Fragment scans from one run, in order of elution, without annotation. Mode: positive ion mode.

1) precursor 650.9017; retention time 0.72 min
89.058 Th / 342
109.030 Th / 135
133.086 Th / 1000
163.081 Th / 37
199.096 Th / 332
301.163 Th / 147
331.172 Th / 344
420.234 Th / 82
556.829 Th / 265

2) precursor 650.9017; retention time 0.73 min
87.045 Th / 125
89.060 Th / 318
137.060 Th / 91
239.149 Th / 95
300.206 Th / 230
420.231 Th / 93
612.345 Th / 93
613.317 Th / 108
633.871 Th / 94
642.383 Th / 1000

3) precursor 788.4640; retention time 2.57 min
87.042 Th / 219
105.070 Th / 81
184.070 Th / 160
365.267 Th / 68
414.216 Th / 1000
438.913 Th / 115
439.135 Th / 87
646.674 Th / 101
658.190 Th / 188
704.309 Th / 88

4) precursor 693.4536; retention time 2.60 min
212.940 Th / 1000
635.112 Th / 252
693.459 Th / 993

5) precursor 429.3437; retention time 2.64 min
137.126 Th / 47
233.152 Th / 55
247.171 Th / 75
271.244 Th / 39
299.263 Th / 60
301.215 Th / 37
322.262 Th / 41
358.282 Th / 226
359.289 Th / 1000
377.300 Th / 116

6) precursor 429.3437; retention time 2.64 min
164.151 Th / 49
235.165 Th / 44
279.205 Th / 195
358.280 Th / 484
359.288 Th / 991
365.685 Th / 66
377.299 Th / 1000
395.305 Th / 156

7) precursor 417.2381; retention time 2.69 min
69.034 Th / 46
119.086 Th / 1000
120.089 Th / 304
121.092 Th / 85
126.054 Th / 142
137.061 Th / 121
296.240 Th / 48
328.951 Th / 72

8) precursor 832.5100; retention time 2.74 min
89.058 Th / 179
256.821 Th / 280
418.232 Th / 211
708.977 Th / 198
815.465 Th / 55
832.500 Th / 1000

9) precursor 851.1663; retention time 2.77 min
289.175 Th / 89
303.197 Th / 83
437.197 Th / 592
577.354 Th / 52
851.160 Th / 1000

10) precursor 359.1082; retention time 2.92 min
223.169 Th / 1000
227.147 Th / 312

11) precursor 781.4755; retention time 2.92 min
110.037 Th / 415
225.126 Th / 88
355.129 Th / 120
733.422 Th / 52
755.520 Th / 65
781.474 Th / 1000

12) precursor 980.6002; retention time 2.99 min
89.057 Th / 108
173.117 Th / 82
177.113 Th / 143
217.141 Th / 258
225.127 Th / 97
401.226 Th / 136
815.923 Th / 119
849.277 Th / 87
964.555 Th / 74
980.588 Th / 1000

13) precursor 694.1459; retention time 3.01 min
258.281 Th / 45
612.147 Th / 70
614.395 Th / 189
694.138 Th / 1000

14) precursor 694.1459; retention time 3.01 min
223.174 Th / 122
694.143 Th / 1000

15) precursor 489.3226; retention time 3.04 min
280.232 Th / 67
307.258 Th / 52
489.319 Th / 1000

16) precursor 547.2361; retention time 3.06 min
138.066 Th / 109
156.111 Th / 128
218.925 Th / 76
257.250 Th / 203
319.264 Th / 104
451.359 Th / 88
503.305 Th / 168
547.228 Th / 1000

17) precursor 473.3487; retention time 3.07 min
71.084 Th / 356
134.087 Th / 75
217.193 Th / 111
250.161 Th / 152
272.199 Th / 341
398.234 Th / 163
473.345 Th / 1000

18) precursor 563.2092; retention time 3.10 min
117.070 Th / 272
385.301 Th / 178
402.261 Th / 342
467.208 Th / 314
505.236 Th / 498
563.207 Th / 1000

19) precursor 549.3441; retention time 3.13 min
60.052 Th / 154
85.104 Th / 76
89.060 Th / 87
115.074 Th / 102
118.092 Th / 43
233.172 Th / 62
309.226 Th / 141
379.270 Th / 132
549.339 Th / 1000

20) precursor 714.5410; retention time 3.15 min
102.098 Th / 74
115.073 Th / 153
157.122 Th / 281
387.136 Th / 160
388.137 Th / 85
611.896 Th / 204
666.414 Th / 143
697.511 Th / 182
706.484 Th / 80
714.538 Th / 1000

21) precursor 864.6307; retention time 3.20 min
89.058 Th / 54
161.113 Th / 69
168.105 Th / 80
323.203 Th / 55
641.364 Th / 32
686.511 Th / 137
847.596 Th / 18
864.624 Th / 1000

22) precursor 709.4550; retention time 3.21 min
73.063 Th / 150
133.088 Th / 46
263.142 Th / 29
323.258 Th / 100
590.315 Th / 19
627.165 Th / 36
709.449 Th / 1000

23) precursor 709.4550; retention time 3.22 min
309.256 Th / 43
545.260 Th / 64
629.503 Th / 96
697.774 Th / 77
709.448 Th / 1000

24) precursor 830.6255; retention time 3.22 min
81.070 Th / 223
465.343 Th / 41
741.322 Th / 17
813.580 Th / 125
830.620 Th / 1000

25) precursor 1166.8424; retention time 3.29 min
87.044 Th / 529
101.096 Th / 148
115.074 Th / 99
203.129 Th / 87
261.166 Th / 69
504.388 Th / 61
824.281 Th / 80
1166.836 Th / 1000

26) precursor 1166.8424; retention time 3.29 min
87.045 Th / 394
203.127 Th / 92
204.130 Th / 80
407.302 Th / 38
1166.833 Th / 1000

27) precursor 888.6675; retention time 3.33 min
86.078 Th / 161
99.079 Th / 573
115.076 Th / 207
117.090 Th / 67
157.122 Th / 1000
273.204 Th / 171
585.973 Th / 81
656.393 Th / 75
709.226 Th / 75
888.657 Th / 178

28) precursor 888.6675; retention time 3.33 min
99.079 Th / 42
389.294 Th / 24
524.281 Th / 40
888.660 Th / 1000

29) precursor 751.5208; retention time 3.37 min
73.066 Th / 111
99.080 Th / 87
162.957 Th / 29
227.201 Th / 26
587.237 Th / 80
655.501 Th / 108
751.516 Th / 1000

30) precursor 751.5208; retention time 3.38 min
232.074 Th / 61
586.346 Th / 34
587.955 Th / 38
715.441 Th / 29
751.517 Th / 1000

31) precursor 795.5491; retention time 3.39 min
199.132 Th / 78
414.120 Th / 76
546.258 Th / 66
759.914 Th / 134
795.545 Th / 1000

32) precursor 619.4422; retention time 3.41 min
85.100 Th / 71
185.075 Th / 50
441.312 Th / 32
619.440 Th / 1000

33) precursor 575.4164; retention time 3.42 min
133.104 Th / 142
575.412 Th / 1000

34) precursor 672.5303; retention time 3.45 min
89.061 Th / 126
117.090 Th / 283
179.138 Th / 266
265.164 Th / 267
291.119 Th / 161
309.887 Th / 156
397.243 Th / 153
448.138 Th / 231
655.502 Th / 414
672.523 Th / 1000

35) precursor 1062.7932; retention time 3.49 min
99.080 Th / 251
115.073 Th / 62
117.090 Th / 85
157.121 Th / 380
1045.759 Th / 43
1062.780 Th / 1000

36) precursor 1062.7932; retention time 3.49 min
99.080 Th / 143
865.218 Th / 51
1045.748 Th / 126
1062.788 Th / 1000

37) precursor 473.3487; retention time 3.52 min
62.059 Th / 140
92.055 Th / 159
176.107 Th / 33
197.120 Th / 173
248.167 Th / 489
332.325 Th / 33
377.325 Th / 70
412.277 Th / 106
455.318 Th / 144
473.347 Th / 1000

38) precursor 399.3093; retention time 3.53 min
83.083 Th / 106
131.088 Th / 44
135.117 Th / 67
283.260 Th / 70
296.294 Th / 151
350.297 Th / 47
399.310 Th / 1000

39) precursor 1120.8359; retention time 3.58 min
115.075 Th / 392
157.122 Th / 678
158.124 Th / 144
233.178 Th / 336
1014.643 Th / 155
1120.832 Th / 1000

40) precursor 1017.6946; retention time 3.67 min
104.109 Th / 102
496.337 Th / 105
522.348 Th / 44
529.396 Th / 151
531.313 Th / 243
994.586 Th / 278
1017.686 Th / 1000

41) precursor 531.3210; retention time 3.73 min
60.080 Th / 67
104.110 Th / 48
470.265 Th / 97
531.316 Th / 1000

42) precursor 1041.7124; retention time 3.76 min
450.203 Th / 343
450.255 Th / 66
450.311 Th / 30
540.242 Th / 48
1041.705 Th / 1000

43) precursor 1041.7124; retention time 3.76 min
525.307 Th / 81
1024.493 Th / 305
1041.706 Th / 1000

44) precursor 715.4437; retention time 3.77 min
71.084 Th / 131
89.060 Th / 64
184.070 Th / 72
273.241 Th / 38
715.437 Th / 1000

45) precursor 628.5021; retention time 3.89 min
104.108 Th / 427
133.085 Th / 251
177.110 Th / 211
285.281 Th / 164
465.220 Th / 100
530.347 Th / 110
611.475 Th / 654
628.498 Th / 1000

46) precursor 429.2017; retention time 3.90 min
347.195 Th / 1000
348.195 Th / 117

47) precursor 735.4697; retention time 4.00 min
734.815 Th / 285
734.927 Th / 133
735.036 Th / 134
735.466 Th / 1000

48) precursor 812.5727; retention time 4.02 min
271.152 Th / 299
275.149 Th / 155
418.348 Th / 135
661.556 Th / 213
679.569 Th / 1000
680.565 Th / 196
697.572 Th / 229
732.613 Th / 820
733.611 Th / 106
738.184 Th / 104

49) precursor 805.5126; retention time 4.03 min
89.057 Th / 121
184.073 Th / 132
539.332 Th / 127
688.486 Th / 64
805.510 Th / 1000

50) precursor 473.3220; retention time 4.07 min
175.149 Th / 38
257.191 Th / 187
389.184 Th / 264
391.158 Th / 113
391.190 Th / 207
392.183 Th / 142
425.142 Th / 132
473.324 Th / 1000

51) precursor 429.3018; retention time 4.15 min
69.070 Th / 323
69.091 Th / 22
311.295 Th / 273
397.274 Th / 84
429.297 Th / 1000

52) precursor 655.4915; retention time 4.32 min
325.212 Th / 1000
326.213 Th / 93
376.249 Th / 60

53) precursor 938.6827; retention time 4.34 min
137.098 Th / 122
243.155 Th / 52
329.193 Th / 249
353.309 Th / 41
938.675 Th / 1000

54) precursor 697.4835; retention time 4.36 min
177.111 Th / 69
200.236 Th / 37
246.990 Th / 101
310.289 Th / 36
312.325 Th / 98
327.215 Th / 59
341.186 Th / 1000
572.224 Th / 37
594.363 Th / 31
679.414 Th / 53

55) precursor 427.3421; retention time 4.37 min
233.176 Th / 174
269.153 Th / 44
427.340 Th / 1000

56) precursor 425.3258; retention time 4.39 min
97.998 Th / 51
141.914 Th / 78
239.147 Th / 360
266.152 Th / 239
336.323 Th / 169
425.325 Th / 1000

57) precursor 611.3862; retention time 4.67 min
312.300 Th / 121
333.158 Th / 993
357.063 Th / 154
594.473 Th / 559
611.381 Th / 1000

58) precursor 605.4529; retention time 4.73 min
233.102 Th / 129
301.209 Th / 237
309.274 Th / 64
327.227 Th / 408
523.358 Th / 120
605.448 Th / 1000

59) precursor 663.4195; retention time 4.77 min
343.197 Th / 203
359.104 Th / 388
359.175 Th / 1000
360.183 Th / 295
365.263 Th / 203
601.349 Th / 169
663.411 Th / 638

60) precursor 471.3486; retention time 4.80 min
176.152 Th / 83
221.139 Th / 165
235.205 Th / 96
312.301 Th / 105
471.348 Th / 1000

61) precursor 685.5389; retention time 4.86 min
85.103 Th / 236
167.979 Th / 140
301.210 Th / 72
327.229 Th / 1000
381.297 Th / 110
503.192 Th / 210

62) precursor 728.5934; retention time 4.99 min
285.006 Th / 214
358.197 Th / 151
489.053 Th / 86
649.386 Th / 43
711.588 Th / 56
718.418 Th / 271
728.586 Th / 1000

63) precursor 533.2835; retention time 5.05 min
415.037 Th / 236
416.032 Th / 135
431.060 Th / 52
516.152 Th / 40
533.282 Th / 1000

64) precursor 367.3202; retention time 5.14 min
207.640 Th / 1000
274.258 Th / 435
367.319 Th / 986

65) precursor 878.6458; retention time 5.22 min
73.063 Th / 220
353.218 Th / 120
554.011 Th / 213
691.097 Th / 55
803.530 Th / 93
878.636 Th / 1000

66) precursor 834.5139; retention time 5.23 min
86.094 Th / 138
89.058 Th / 258
115.073 Th / 304
221.152 Th / 276
359.251 Th / 186
528.955 Th / 44
775.373 Th / 116
775.430 Th / 1000
776.481 Th / 119
834.523 Th / 988

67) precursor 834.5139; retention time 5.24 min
117.092 Th / 167
133.083 Th / 236
184.071 Th / 193
185.075 Th / 105
311.294 Th / 221
315.288 Th / 131
775.429 Th / 188
817.598 Th / 82
834.504 Th / 1000

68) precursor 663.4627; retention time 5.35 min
237.148 Th / 42
245.119 Th / 415
331.223 Th / 119
421.292 Th / 81
433.816 Th / 156
468.847 Th / 64
551.325 Th / 219
582.389 Th / 192
607.396 Th / 156
663.459 Th / 1000

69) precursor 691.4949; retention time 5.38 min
282.048 Th / 174
314.276 Th / 38
339.286 Th / 129
355.064 Th / 49
355.258 Th / 178
674.579 Th / 82
691.489 Th / 1000

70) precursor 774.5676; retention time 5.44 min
83.048 Th / 71
133.084 Th / 245
184.072 Th / 248
187.096 Th / 133
435.346 Th / 31
454.263 Th / 371
673.545 Th / 126
757.562 Th / 111
774.566 Th / 1000

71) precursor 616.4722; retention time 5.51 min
147.067 Th / 472
281.049 Th / 667
283.048 Th / 1000
284.050 Th / 388
298.074 Th / 281
358.063 Th / 736
358.207 Th / 330
359.064 Th / 220
418.340 Th / 359
616.468 Th / 505

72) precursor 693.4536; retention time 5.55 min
65.039 Th / 322
184.076 Th / 232
282.280 Th / 151
283.280 Th / 240
412.018 Th / 492
506.057 Th / 196
600.156 Th / 423
693.450 Th / 1000

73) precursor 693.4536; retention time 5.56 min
173.149 Th / 400
283.282 Th / 239
684.950 Th / 450
693.450 Th / 1000

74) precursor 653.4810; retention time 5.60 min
89.059 Th / 147
198.090 Th / 194
309.279 Th / 74
337.272 Th / 112
356.072 Th / 78
415.034 Th / 254
457.081 Th / 148
503.097 Th / 253
636.400 Th / 146
653.481 Th / 1000

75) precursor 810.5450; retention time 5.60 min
184.069 Th / 361
510.854 Th / 294
623.488 Th / 97
625.514 Th / 372
647.354 Th / 131
762.966 Th / 51
810.539 Th / 1000

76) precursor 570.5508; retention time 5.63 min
69.069 Th / 22
103.137 Th / 42
197.220 Th / 23
225.220 Th / 42
371.224 Th / 58
372.223 Th / 41
553.429 Th / 70
570.548 Th / 1000

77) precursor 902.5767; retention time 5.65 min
195.115 Th / 118
341.303 Th / 147
342.306 Th / 100
625.518 Th / 1000
626.523 Th / 264
627.511 Th / 90
875.532 Th / 58

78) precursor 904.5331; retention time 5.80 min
415.042 Th / 33
627.536 Th / 1000
628.541 Th / 263
695.495 Th / 38
904.530 Th / 122

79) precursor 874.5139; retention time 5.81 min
183.099 Th / 442
425.144 Th / 699
593.166 Th / 1000
787.470 Th / 303
788.464 Th / 486
856.590 Th / 153

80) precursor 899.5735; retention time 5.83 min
86.095 Th / 707
146.981 Th / 159
184.073 Th / 468
235.262 Th / 379
639.534 Th / 107
717.484 Th / 620
720.070 Th / 171
818.517 Th / 174
841.470 Th / 1000
899.586 Th / 521

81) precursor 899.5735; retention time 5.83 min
86.095 Th / 859
639.516 Th / 146
717.489 Th / 1000
818.507 Th / 57
841.476 Th / 838
842.530 Th / 136
882.562 Th / 285
888.435 Th / 192
899.579 Th / 209

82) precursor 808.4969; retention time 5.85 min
184.070 Th / 420
186.074 Th / 290
415.036 Th / 336
417.069 Th / 209
475.997 Th / 235
493.028 Th / 275
623.497 Th / 286
727.513 Th / 269
765.444 Th / 75
808.500 Th / 1000

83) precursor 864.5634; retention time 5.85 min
84.910 Th / 492
86.097 Th / 870
184.071 Th / 1000
602.336 Th / 383
604.538 Th / 554
678.551 Th / 463
679.567 Th / 302
768.469 Th / 591
848.608 Th / 258
852.562 Th / 634

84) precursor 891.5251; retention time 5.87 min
162.954 Th / 307
342.306 Th / 127
671.500 Th / 112
709.458 Th / 315
809.465 Th / 200
831.488 Th / 132
833.449 Th / 1000
833.985 Th / 38
842.467 Th / 134

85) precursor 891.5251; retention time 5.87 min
162.954 Th / 863
833.445 Th / 1000

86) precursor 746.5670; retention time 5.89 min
71.086 Th / 504
223.062 Th / 129
313.274 Th / 173
324.983 Th / 149
534.974 Th / 173
535.966 Th / 225
637.093 Th / 223
639.075 Th / 319
640.072 Th / 308
746.565 Th / 1000

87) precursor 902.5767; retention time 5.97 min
86.097 Th / 43
93.069 Th / 129
139.107 Th / 43
550.322 Th / 52
621.491 Th / 83
679.559 Th / 153
719.503 Th / 297
843.486 Th / 151
844.493 Th / 50
902.569 Th / 1000

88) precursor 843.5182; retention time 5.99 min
81.071 Th / 651
519.318 Th / 177
542.293 Th / 301
559.320 Th / 193
661.461 Th / 171
784.432 Th / 383
785.443 Th / 782
840.378 Th / 1000
843.516 Th / 951

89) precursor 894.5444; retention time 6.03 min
432.065 Th / 116
619.467 Th / 53
709.593 Th / 83
835.475 Th / 108
894.536 Th / 1000

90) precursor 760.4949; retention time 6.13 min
73.045 Th / 312
223.063 Th / 527
281.052 Th / 237
355.071 Th / 1000
356.067 Th / 235
371.102 Th / 504
429.086 Th / 442
445.120 Th / 190
619.472 Th / 287
760.488 Th / 389

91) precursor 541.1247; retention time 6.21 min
148.063 Th / 104
151.060 Th / 140
252.980 Th / 110
283.051 Th / 157
284.044 Th / 83
285.044 Th / 334
286.043 Th / 156
344.014 Th / 79
418.035 Th / 158
541.120 Th / 1000

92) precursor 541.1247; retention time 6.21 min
74.044 Th / 247
150.066 Th / 143
283.050 Th / 190
284.047 Th / 177
285.051 Th / 286
419.025 Th / 187
420.032 Th / 263
421.029 Th / 194
508.107 Th / 272
541.121 Th / 1000

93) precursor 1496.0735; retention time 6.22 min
184.075 Th / 172
732.559 Th / 1000
733.565 Th / 116

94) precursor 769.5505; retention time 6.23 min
60.079 Th / 116
156.090 Th / 115
184.073 Th / 1000
185.076 Th / 88
587.508 Th / 101
598.481 Th / 32
625.513 Th / 57

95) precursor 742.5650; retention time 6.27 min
98.984 Th / 101
146.982 Th / 60
184.073 Th / 1000
313.274 Th / 50
430.090 Th / 70
476.004 Th / 71
600.500 Th / 79
601.515 Th / 59
683.463 Th / 50
684.473 Th / 65

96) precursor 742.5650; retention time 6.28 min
184.072 Th / 1000
184.849 Th / 76
315.282 Th / 114
564.072 Th / 56
601.513 Th / 372

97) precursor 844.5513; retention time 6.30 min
785.448 Th / 103
830.566 Th / 31
831.551 Th / 168
844.551 Th / 1000

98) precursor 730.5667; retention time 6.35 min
95.086 Th / 143
110.103 Th / 180
184.074 Th / 264
359.043 Th / 167
385.272 Th / 1000
551.513 Th / 278
575.506 Th / 152
608.983 Th / 116
712.561 Th / 114
730.572 Th / 729

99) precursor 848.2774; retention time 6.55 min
184.073 Th / 1000
267.000 Th / 47
281.049 Th / 64
297.080 Th / 59
341.016 Th / 212
355.070 Th / 545
356.070 Th / 50
371.103 Th / 281
429.090 Th / 191
445.113 Th / 125

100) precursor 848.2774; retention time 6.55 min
184.072 Th / 418
297.082 Th / 430
355.070 Th / 470
371.101 Th / 1000
372.101 Th / 185
429.088 Th / 461
445.118 Th / 387
503.108 Th / 146
519.140 Th / 138
848.271 Th / 172

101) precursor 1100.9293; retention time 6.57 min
537.319 Th / 54
537.394 Th / 1000
538.392 Th / 226
586.516 Th / 677
587.522 Th / 42

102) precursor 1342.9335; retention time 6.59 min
383.136 Th / 42
607.391 Th / 133
663.453 Th / 1000
664.453 Th / 118

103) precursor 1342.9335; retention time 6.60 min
607.389 Th / 44
663.455 Th / 1000
664.449 Th / 163
680.281 Th / 51
680.479 Th / 244
797.596 Th / 128

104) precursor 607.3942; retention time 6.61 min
243.212 Th / 185
247.189 Th / 130
261.224 Th / 147
308.267 Th / 105
313.274 Th / 1000
335.258 Th / 807
336.259 Th / 84
337.268 Th / 143
573.484 Th / 496
607.393 Th / 237

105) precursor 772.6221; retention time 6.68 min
62.062 Th / 59
184.074 Th / 417
221.081 Th / 37
592.568 Th / 41
610.574 Th / 79
629.539 Th / 82
631.558 Th / 245
654.124 Th / 25
754.632 Th / 30
772.620 Th / 1000

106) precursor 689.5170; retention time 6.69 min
73.047 Th / 170
283.049 Th / 139
343.017 Th / 237
344.018 Th / 135
345.011 Th / 243
431.087 Th / 183
432.087 Th / 180
433.086 Th / 330
434.087 Th / 205
689.512 Th / 1000

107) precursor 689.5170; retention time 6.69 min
267.000 Th / 49
343.013 Th / 43
357.067 Th / 58
358.072 Th / 38
429.088 Th / 41
431.092 Th / 75
432.086 Th / 193
433.084 Th / 78
434.085 Th / 131
689.510 Th / 1000

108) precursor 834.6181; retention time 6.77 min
71.085 Th / 47
86.097 Th / 103
87.042 Th / 74
146.980 Th / 84
177.113 Th / 37
184.073 Th / 1000
271.257 Th / 42
762.611 Th / 66
817.587 Th / 88
834.622 Th / 389

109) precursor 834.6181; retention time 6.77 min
105.111 Th / 847
184.073 Th / 1000
372.095 Th / 457
475.043 Th / 558
550.354 Th / 835
651.594 Th / 399
774.509 Th / 557
775.579 Th / 860
776.571 Th / 678
810.587 Th / 425

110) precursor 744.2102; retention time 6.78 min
184.070 Th / 190
281.052 Th / 120
355.064 Th / 87
355.181 Th / 43
401.978 Th / 60
415.037 Th / 164
497.380 Th / 70
503.106 Th / 218
504.282 Th / 45
744.205 Th / 1000

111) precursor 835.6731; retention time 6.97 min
221.084 Th / 151
222.084 Th / 62
281.052 Th / 114
355.070 Th / 234
356.071 Th / 306
357.068 Th / 391
358.070 Th / 196
359.066 Th / 76
776.595 Th / 83
835.668 Th / 1000

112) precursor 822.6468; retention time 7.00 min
184.074 Th / 91
250.254 Th / 140
673.140 Th / 150
729.039 Th / 75
764.580 Th / 250
809.644 Th / 65
822.635 Th / 1000

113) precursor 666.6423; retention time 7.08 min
282.279 Th / 61
292.216 Th / 80
367.320 Th / 132
369.338 Th / 117
609.408 Th / 56
618.573 Th / 157
631.563 Th / 79
648.632 Th / 101
649.638 Th / 67
666.639 Th / 1000

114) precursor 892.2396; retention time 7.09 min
93.068 Th / 197
221.085 Th / 119
222.083 Th / 139
341.018 Th / 176
355.069 Th / 461
429.087 Th / 350
451.268 Th / 131
563.067 Th / 151
611.475 Th / 254
892.240 Th / 1000

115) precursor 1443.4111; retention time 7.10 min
221.085 Th / 336
281.052 Th / 402
282.050 Th / 289
355.069 Th / 468
371.099 Th / 879
372.104 Th / 340
429.089 Th / 561
430.092 Th / 427
445.119 Th / 1000
503.105 Th / 396

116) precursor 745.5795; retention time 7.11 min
81.068 Th / 190
89.060 Th / 188
123.114 Th / 230
179.178 Th / 81
184.073 Th / 79
295.107 Th / 36
407.246 Th / 50
745.573 Th / 1000

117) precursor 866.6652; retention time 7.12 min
118.087 Th / 167
146.981 Th / 79
148.063 Th / 51
162.956 Th / 140
248.162 Th / 53
274.181 Th / 67
586.447 Th / 131
702.650 Th / 104
807.589 Th / 133
866.655 Th / 1000

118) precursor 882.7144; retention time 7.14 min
145.099 Th / 135
203.184 Th / 377
305.170 Th / 206
547.471 Th / 1000
583.429 Th / 300
584.439 Th / 305
585.454 Th / 356
589.477 Th / 248
591.486 Th / 197
609.455 Th / 394

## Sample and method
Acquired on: 6560 Q-TOF LC/MS
Study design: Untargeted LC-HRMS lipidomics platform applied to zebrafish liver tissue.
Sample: run type: pooled QC
Title: Lipidomics of zebrafish liver tissues
Keywords: lipidomics
Accession: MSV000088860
